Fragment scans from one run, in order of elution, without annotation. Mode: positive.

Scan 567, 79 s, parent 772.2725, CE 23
139.830(29) 202.078(100) 228.965(55) 296.099(30) 484.366(36)

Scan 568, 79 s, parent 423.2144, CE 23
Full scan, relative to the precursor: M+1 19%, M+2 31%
80.085(20) 95.941(21) 159.153(23) 178.075(25) 201.909(22)
202.078(100) 211.828(19) 243.179(22) 371.071(20)

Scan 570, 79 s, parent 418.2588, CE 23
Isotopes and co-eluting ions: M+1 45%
51.251(96) 60.162(97) 60.856(95) 64.373(98) 109.020(100)
110.210(96) 131.961(100) 144.260(98) 179.554(98) 378.528(97)

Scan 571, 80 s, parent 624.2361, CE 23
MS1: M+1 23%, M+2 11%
202.090(100) 228.968(40) 493.770(44) 617.641(54)

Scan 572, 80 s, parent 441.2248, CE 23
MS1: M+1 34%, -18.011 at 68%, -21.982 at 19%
56.998(4) 111.026(4) 117.106(4) 250.142(4) 441.224(100)

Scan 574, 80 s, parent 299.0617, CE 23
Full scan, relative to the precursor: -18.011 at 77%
144.083(38) 176.854(53) 184.220(43) 225.128(100) 262.935(39)

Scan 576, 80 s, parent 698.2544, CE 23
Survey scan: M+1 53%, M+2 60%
88.978(59) 155.003(58) 187.054(52) 202.090(100) 228.965(81)
295.103(52) 369.120(55) 403.977(50) 616.237(50) 687.690(52)

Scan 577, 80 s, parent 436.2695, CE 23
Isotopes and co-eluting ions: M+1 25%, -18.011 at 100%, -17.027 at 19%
53.280(100) 55.168(76) 62.872(75) 71.735(92) 98.840(77)
104.812(88) 120.075(80) 137.698(83) 155.633(78) 425.424(84)

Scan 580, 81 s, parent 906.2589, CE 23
355.071(100) 355.772(46) 399.806(50) 429.090(81)

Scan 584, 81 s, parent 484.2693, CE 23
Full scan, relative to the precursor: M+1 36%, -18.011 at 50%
60.039(75) 103.051(100) 167.101(74) 171.069(80) 182.904(79)
219.864(88) 410.109(81) 444.339(80) 471.079(81) 474.164(81)

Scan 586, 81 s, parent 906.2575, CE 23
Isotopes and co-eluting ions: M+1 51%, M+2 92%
114.940(52) 132.037(55) 202.090(100) 277.999(48) 315.224(50)
379.791(52) 426.718(60) 456.432(50) 627.171(53) 689.892(52)

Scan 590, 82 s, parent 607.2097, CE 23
79.659(74) 81.512(93) 94.300(77) 111.151(79) 138.682(74)
139.287(81) 228.963(100) 288.442(82) 351.457(79) 536.401(83)

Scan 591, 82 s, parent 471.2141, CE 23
228.959(18) 228.971(21) 259.237(14) 270.329(13) 279.987(14)
291.736(13) 381.393(12) 458.152(14) 471.212(100)

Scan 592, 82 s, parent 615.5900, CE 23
155.930(82) 264.183(71) 363.168(100) 438.829(78) 449.721(71)

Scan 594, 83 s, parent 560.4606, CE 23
96.085(90) 105.965(86) 120.907(77) 208.937(88) 247.125(83)
287.907(100) 471.171(85)

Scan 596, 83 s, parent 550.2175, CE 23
79.344(77) 87.284(75) 92.330(100) 102.762(70) 103.961(73)
113.554(68) 130.241(83) 171.985(71) 177.978(72) 225.349(71)

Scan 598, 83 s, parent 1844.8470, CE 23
160.225(51) 166.043(49) 202.089(100) 340.708(61) 359.083(51)
470.440(52) 685.099(52) 1511.104(61) 1662.265(65)

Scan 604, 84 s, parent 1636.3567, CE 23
157.612(94) 264.633(87) 291.221(85) 610.122(88) 660.211(86)
824.836(83) 1018.115(100) 1134.034(83) 1272.218(90) 1365.720(94)

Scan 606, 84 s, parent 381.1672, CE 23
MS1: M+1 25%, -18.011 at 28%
197.105(5) 202.814(5) 219.895(5) 381.167(100)

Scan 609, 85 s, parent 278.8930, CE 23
80.948(50) 121.029(51) 202.089(100)

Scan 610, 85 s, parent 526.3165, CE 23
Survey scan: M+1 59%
58.009(89) 76.004(96) 117.863(92) 206.209(91) 228.970(97)
235.228(100) 264.707(91)

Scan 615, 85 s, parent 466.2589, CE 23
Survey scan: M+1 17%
88.105(54) 194.907(58) 202.089(100) 208.109(69) 323.090(54)
345.822(61)

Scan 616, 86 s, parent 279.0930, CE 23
99.857(10) 102.127(8) 202.090(13) 279.093(100)

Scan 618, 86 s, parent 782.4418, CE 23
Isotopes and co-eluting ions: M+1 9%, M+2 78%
256.821(36) 372.738(33) 430.696(84) 432.693(100) 434.690(31)
488.655(41) 490.652(79) 548.610(80) 550.608(45) 606.569(33)

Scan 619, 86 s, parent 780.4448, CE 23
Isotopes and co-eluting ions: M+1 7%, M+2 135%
256.821(24) 372.738(33) 428.700(32) 430.696(100) 432.693(55)
488.655(73) 490.652(56) 546.614(73) 548.610(65) 606.568(36)

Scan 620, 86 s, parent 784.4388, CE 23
256.821(26) 374.735(30) 430.697(45) 432.693(100) 434.690(69)
490.652(67) 548.610(39) 550.607(66) 552.605(25) 608.567(32)

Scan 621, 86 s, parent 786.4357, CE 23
258.818(22) 374.734(31) 376.732(25) 432.693(79) 434.690(100)
436.688(45) 490.652(30) 550.608(53) 552.604(65) 610.563(27)

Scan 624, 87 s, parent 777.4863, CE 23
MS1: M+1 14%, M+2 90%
202.090(40) 228.965(55) 370.742(32) 428.701(65) 430.697(77)
486.659(47) 488.655(100) 544.617(41) 546.615(97) 604.575(36)

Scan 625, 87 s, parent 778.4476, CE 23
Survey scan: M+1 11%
254.824(28) 370.741(28) 372.738(25) 428.699(80) 430.696(100)
486.658(48) 488.655(77) 544.619(37) 546.614(82) 604.572(36)

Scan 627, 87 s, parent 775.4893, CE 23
192.802(45) 202.089(89) 210.031(50) 228.965(100) 311.789(54)
371.455(61) 428.697(54) 486.658(68) 544.615(95)

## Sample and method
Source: Homo sapiens
Acquired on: Thermo Orbitrap Exploris 240
Sample: material: cultured fibroblast cells; time: 48 hours post infection; treatment: HCMV infection (TB40/E-GFP); strain: HFF-hTERT fibroblasts
Project: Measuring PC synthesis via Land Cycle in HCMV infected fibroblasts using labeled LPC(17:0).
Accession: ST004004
